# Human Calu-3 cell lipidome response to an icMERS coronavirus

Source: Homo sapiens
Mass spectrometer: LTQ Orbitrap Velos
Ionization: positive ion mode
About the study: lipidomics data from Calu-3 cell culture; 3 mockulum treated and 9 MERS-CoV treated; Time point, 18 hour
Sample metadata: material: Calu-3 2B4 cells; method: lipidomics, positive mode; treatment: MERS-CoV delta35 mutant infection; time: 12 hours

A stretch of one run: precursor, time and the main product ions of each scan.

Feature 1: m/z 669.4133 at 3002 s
611.4136 (100), 651.5438 (26), 250.2295 (16), 489.5584 (11), 652.5455 (10), 609.5877 (10), 610.7944 (7), 593.4621 (7), 295.2665 (6), 650.5998 (6), 506.6172 (6), 633.7471 (5), 612.3243 (5), 311.3513 (5)

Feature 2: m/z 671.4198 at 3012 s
653.5463 (100), 613.5814 (97), 612.6403 (88), 652.5643 (34), 614.6670 (31), 611.4717 (30), 615.5695 (27), 654.4474 (27), 491.5359 (17), 251.3165 (15), 524.4954 (15), 571.9809 (14), 595.5131 (14), 543.6374 (14)

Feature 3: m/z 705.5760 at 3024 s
184.0728 (100), 185.0764 (26), 186.0772 (11)

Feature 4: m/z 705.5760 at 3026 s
184.0213 (100), 185.0192 (27), 687.6855 (10), 186.0134 (9), 686.7360 (5)

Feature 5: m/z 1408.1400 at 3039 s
704.6581 (100), 703.7245 (81), 887.7086 (75), 886.7323 (50), 705.6300 (25), 888.6732 (22), 718.6781 (4), 717.6741 (3)

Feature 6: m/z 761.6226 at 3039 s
184.0124 (100), 184.9922 (17), 702.5357 (12), 703.7214 (11), 743.7134 (6), 576.7704 (6), 663.6658 (4)

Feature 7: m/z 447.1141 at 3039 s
343.0141 (100), 361.0248 (48), 149.0443 (36), 149.0229 (21), 147.0651 (21), 326.9828 (19), 341.0170 (19), 342.0176 (17), 151.0412 (12), 225.0431 (8), 360.0267 (8), 359.0255 (7), 227.0387 (7), 149.0614 (6)

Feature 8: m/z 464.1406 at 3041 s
343.0141 (100), 361.0249 (41), 431.0842 (21), 342.0164 (16), 341.0179 (16), 149.0443 (15), 147.0653 (8), 360.0259 (6), 151.0406 (5), 359.0294 (5), 223.0629 (4)

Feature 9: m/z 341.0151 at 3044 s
324.9775 (100), 285.2991 (11), 323.3270 (7), 267.2487 (7), 95.1046 (7), 97.1299 (6), 108.9725 (5), 81.1036 (5), 83.0009 (4), 123.0696 (4), 111.1278 (3), 249.2829 (3)

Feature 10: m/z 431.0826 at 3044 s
343.0531 (100), 342.0370 (16), 341.0570 (16), 361.0261 (11)

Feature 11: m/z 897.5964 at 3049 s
879.5848 (100), 703.6554 (96), 637.7065 (68), 283.0829 (54), 712.7001 (52), 863.6417 (30), 880.7838 (26), 566.5667 (26), 839.6979 (22), 837.8217 (22), 861.5963 (19), 686.5080 (17), 459.3256 (14), 756.5549 (14)

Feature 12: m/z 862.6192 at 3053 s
844.6134 (100), 520.5186 (55), 677.6347 (14), 538.5126 (14), 651.6313 (8), 845.5668 (5), 700.6898 (3)

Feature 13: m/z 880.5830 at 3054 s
556.5716 (100), 821.6768 (16), 793.6467 (13), 718.6600 (9), 183.9703 (9), 538.6752 (8), 862.7555 (6), 794.5984 (3)

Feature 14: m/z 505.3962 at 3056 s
453.4273 (100), 237.0032 (96), 307.9020 (94)

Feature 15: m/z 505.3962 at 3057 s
487.4290 (100), 488.5317 (32), 496.7107 (24), 433.5125 (10), 445.4704 (9), 447.4042 (8), 448.3524 (6), 461.4984 (4), 477.4971 (4), 470.5679 (3), 473.7067 (3)

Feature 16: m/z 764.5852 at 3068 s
706.5660 (100), 579.5547 (23), 623.5262 (20), 183.9588 (9), 666.5444 (8), 578.5475 (5), 577.5231 (4)

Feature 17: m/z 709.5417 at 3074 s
183.9705 (100), 184.9626 (37), 185.9555 (25)

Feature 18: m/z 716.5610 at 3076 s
183.9763 (100), 698.5607 (100), 536.5395 (18), 575.6313 (9), 699.5915 (9), 554.5779 (4), 658.6641 (3)

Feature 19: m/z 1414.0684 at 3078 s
707.6421 (100), 706.6833 (88), 708.6268 (23), 721.6679 (15), 720.6785 (13), 890.7059 (7), 889.6958 (5), 1354.1361 (4), 722.7349 (3)

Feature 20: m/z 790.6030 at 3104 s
605.6875 (100), 732.6743 (88), 649.6431 (81), 184.0299 (36), 604.7056 (15), 692.5524 (13), 772.8295 (11), 603.6865 (8), 731.7269 (6)

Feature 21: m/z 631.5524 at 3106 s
346.3073 (100), 345.3167 (70), 289.2406 (26), 290.2411 (25), 347.3295 (22), 268.2352 (19), 556.5920 (18), 267.2224 (18), 163.0869 (17), 271.2263 (16), 272.2433 (13), 342.3205 (12), 175.0960 (12), 145.0250 (11)

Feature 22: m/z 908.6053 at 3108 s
722.5568 (100), 649.6446 (38), 629.5853 (14), 364.3048 (13), 548.4783 (11), 547.5109 (9), 359.3436 (9), 283.0731 (8), 890.7609 (8), 630.7212 (7), 581.6828 (6), 848.5729 (4), 325.2524 (4), 627.7425 (4)

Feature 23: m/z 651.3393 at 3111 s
634.2458 (100), 295.3200 (81), 322.0227 (51), 277.2853 (11), 632.5397 (5), 341.3430 (4)

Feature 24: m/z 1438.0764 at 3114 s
732.6672 (100), 706.6621 (91), 746.6890 (14), 720.6376 (13), 915.7275 (6), 1379.1052 (5), 889.7312 (5)

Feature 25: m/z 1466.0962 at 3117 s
733.6587 (100), 732.6816 (64), 734.6328 (55), 747.6779 (15), 746.6730 (8), 748.6581 (8), 1407.0913 (6), 916.7299 (5), 917.6802 (4)

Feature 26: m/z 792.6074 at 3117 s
734.6053 (100), 733.5804 (48), 183.9547 (11), 651.6927 (8), 609.5266 (8), 607.7343 (6), 774.6646 (5), 754.6258 (3)

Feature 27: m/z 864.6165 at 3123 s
540.5976 (100), 806.7106 (66), 653.6725 (17), 679.7621 (10), 702.6601 (8), 846.6993 (8), 522.6521 (6), 805.7395 (4), 763.6342 (4)

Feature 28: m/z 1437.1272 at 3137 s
732.6609 (100), 915.7302 (100), 705.7045 (65), 746.7067 (9), 916.7234 (4), 719.7347 (4), 733.6572 (3)

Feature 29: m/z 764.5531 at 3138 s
184.0272 (100), 623.5949 (23), 524.3900 (11), 283.2620 (5), 227.1535 (3)

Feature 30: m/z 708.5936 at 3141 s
184.0727 (100), 185.0763 (34), 186.0771 (25)

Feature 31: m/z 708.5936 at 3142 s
184.0083 (100), 184.9945 (36), 185.9870 (24), 690.6805 (6), 187.0432 (3)

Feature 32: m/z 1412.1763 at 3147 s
184.0726 (100), 124.9994 (12), 185.0764 (12), 98.9836 (4)

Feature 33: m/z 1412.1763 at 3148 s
706.7028 (100), 705.7399 (68), 889.7762 (56), 707.6873 (35), 888.7676 (31), 890.7661 (29), 720.7021 (5)

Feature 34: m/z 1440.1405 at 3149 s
733.6741 (100), 916.7614 (80), 917.7416 (75), 734.6521 (70), 706.7139 (63), 707.6932 (54), 732.6881 (52), 705.7407 (31), 915.7617 (28), 918.7323 (22), 735.6554 (18), 708.6991 (13), 747.7205 (12), 746.7278 (6)

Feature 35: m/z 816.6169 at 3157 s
631.6679 (100), 757.5946 (31), 758.7441 (21), 630.6923 (17), 184.0215 (16), 629.7241 (11), 799.7689 (9), 633.7157 (6), 798.7725 (5), 718.7075 (5)

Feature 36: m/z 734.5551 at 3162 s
184.0517 (100), 185.0121 (27), 186.0013 (10)

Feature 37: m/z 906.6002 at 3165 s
846.5953 (100), 526.4276 (39), 888.7898 (35), 847.6576 (26), 650.4882 (20), 478.3759 (13), 651.4534 (11), 889.9998 (9), 527.4260 (9), 308.0557 (8), 528.5209 (8), 824.6013 (8), 429.2317 (8), 799.7822 (7)

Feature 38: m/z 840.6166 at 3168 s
782.6699 (100), 655.6529 (82), 654.6140 (15), 653.7238 (10), 822.8420 (7), 781.7968 (5), 629.5712 (5)

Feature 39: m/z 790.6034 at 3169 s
732.6674 (100), 184.0259 (57), 605.6539 (42), 591.6653 (24), 692.5055 (11), 649.6185 (9), 731.7459 (5), 524.3810 (4), 604.7028 (4), 603.6207 (4), 730.6510 (3)

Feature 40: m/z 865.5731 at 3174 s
606.6093 (100), 724.8730 (52), 848.7355 (47), 184.0704 (39), 681.6899 (25), 605.7245 (22), 655.5433 (21), 808.7932 (16), 806.7028 (13), 582.6721 (12), 807.8239 (11), 781.7702 (11), 584.3483 (10), 581.4572 (10)

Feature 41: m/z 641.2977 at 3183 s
624.2930 (100), 267.2267 (84), 339.9789 (37), 623.5229 (24), 249.2646 (6), 622.1808 (4)

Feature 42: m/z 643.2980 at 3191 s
626.3477 (100), 267.2327 (47), 625.6945 (42), 269.2377 (20), 342.0074 (19), 268.2793 (18), 341.0795 (11), 340.0269 (10), 359.3942 (4), 624.6339 (4)

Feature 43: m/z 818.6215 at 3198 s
759.6589 (100), 607.6967 (93), 183.9814 (76), 633.7672 (72), 760.7709 (57), 606.6951 (28), 605.7434 (23), 800.6998 (21), 780.6471 (20), 758.6947 (19), 720.6553 (17), 649.6932 (17), 801.7042 (14), 635.6343 (14)

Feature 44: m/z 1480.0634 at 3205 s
721.6716 (100), 759.6943 (94), 760.6929 (72), 720.6774 (62), 722.6561 (62), 758.6940 (52), 735.7280 (19), 773.6785 (18), 1421.1663 (14), 734.7422 (12), 774.7922 (12), 772.7097 (8), 736.7654 (8), 904.8604 (7)

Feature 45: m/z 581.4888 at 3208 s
279.2430 (100), 563.5428 (39), 267.2396 (17), 525.2695 (14), 564.5223 (11), 283.2691 (11), 489.4779 (10), 185.0873 (8), 507.5971 (7), 201.1956 (7), 199.1182 (7), 523.4733 (6), 277.3118 (6), 171.0983 (6)

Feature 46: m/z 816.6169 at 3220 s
631.6890 (100), 605.6371 (87), 758.7010 (39), 757.6624 (39), 718.6449 (18), 184.0562 (15), 630.7213 (13), 675.6744 (13), 756.6550 (11), 629.6109 (11), 798.8192 (10), 799.8231 (8), 617.7095 (6), 606.3364 (4)

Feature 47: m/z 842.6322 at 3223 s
657.6357 (100), 183.9769 (88), 784.6442 (71), 783.5892 (28), 656.6540 (20), 824.6772 (15), 655.8622 (12), 782.5946 (10), 659.6067 (6), 655.1577 (5), 643.7272 (5), 560.2646 (5), 464.3988 (4), 744.7327 (4)

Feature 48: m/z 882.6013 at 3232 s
184.0727 (100), 502.3282 (34), 795.4917 (22), 504.3441 (17), 478.3252 (16), 308.0039 (13), 822.5405 (10), 601.5189 (10), 256.2331 (7), 600.2970 (7), 763.4579 (6), 476.3156 (6), 255.2305 (5), 124.9995 (5)

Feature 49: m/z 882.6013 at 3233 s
822.5804 (100), 502.3726 (49), 504.4246 (36), 823.6249 (33), 795.5125 (32), 626.3246 (27), 864.7206 (24), 600.3878 (24), 184.1103 (11), 478.4485 (11), 284.1730 (10), 308.0384 (10), 602.4491 (10), 503.3666 (9)

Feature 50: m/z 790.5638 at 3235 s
605.6429 (100), 184.0380 (35), 649.6017 (24), 550.4186 (4)

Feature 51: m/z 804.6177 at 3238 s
605.5739 (100), 746.5781 (94), 745.5343 (64), 649.5376 (10), 621.5080 (9), 744.5983 (8), 183.9608 (6), 619.5930 (3)

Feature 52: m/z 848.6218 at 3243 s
222.0130 (100), 649.5142 (64), 184.0727 (37), 747.4882 (23), 627.5324 (21), 120.9657 (16), 665.4362 (13), 124.0366 (12), 341.3033 (11), 463.2170 (5), 185.0762 (5), 667.5172 (3)

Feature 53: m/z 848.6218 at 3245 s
747.5764 (100), 649.6215 (38), 221.9679 (28), 663.7715 (19), 665.6019 (18), 790.6040 (15), 830.5528 (11), 627.7244 (8), 666.5986 (7), 662.6677 (7), 750.6589 (7), 789.6310 (6), 490.3875 (6), 748.5759 (5)

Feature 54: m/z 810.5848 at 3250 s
184.0728 (100), 185.0764 (16), 186.0772 (4), 207.9976 (4)

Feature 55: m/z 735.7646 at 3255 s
368.3871 (100), 184.0726 (89), 185.0763 (17), 186.0772 (6)

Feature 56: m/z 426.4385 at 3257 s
408.4374 (100), 409.4924 (48), 259.2583 (18), 366.3111 (13), 170.1385 (9), 297.2869 (8), 390.3775 (7), 255.3019 (6), 295.1613 (6), 367.3281 (5), 417.9663 (5), 313.2428 (5), 376.6953 (5), 398.6915 (4)

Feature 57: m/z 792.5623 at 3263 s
651.6122 (100), 184.0364 (32), 607.6422 (26), 606.6685 (7), 652.2484 (3), 605.7030 (3)

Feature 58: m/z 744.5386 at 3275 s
603.5942 (100), 183.9894 (22), 602.7441 (16), 601.5748 (8), 185.0402 (4)

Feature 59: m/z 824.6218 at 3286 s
639.6254 (100), 766.6580 (79), 625.6685 (65), 742.6237 (48), 765.5722 (46), 184.0176 (30), 806.8469 (20), 723.5091 (18), 726.7244 (13), 764.5840 (9), 185.0442 (8), 221.9698 (7), 807.7527 (7), 262.0019 (5)

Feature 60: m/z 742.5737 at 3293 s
601.6219 (100), 184.0564 (57), 682.6166 (32), 683.5932 (14), 681.7708 (4)
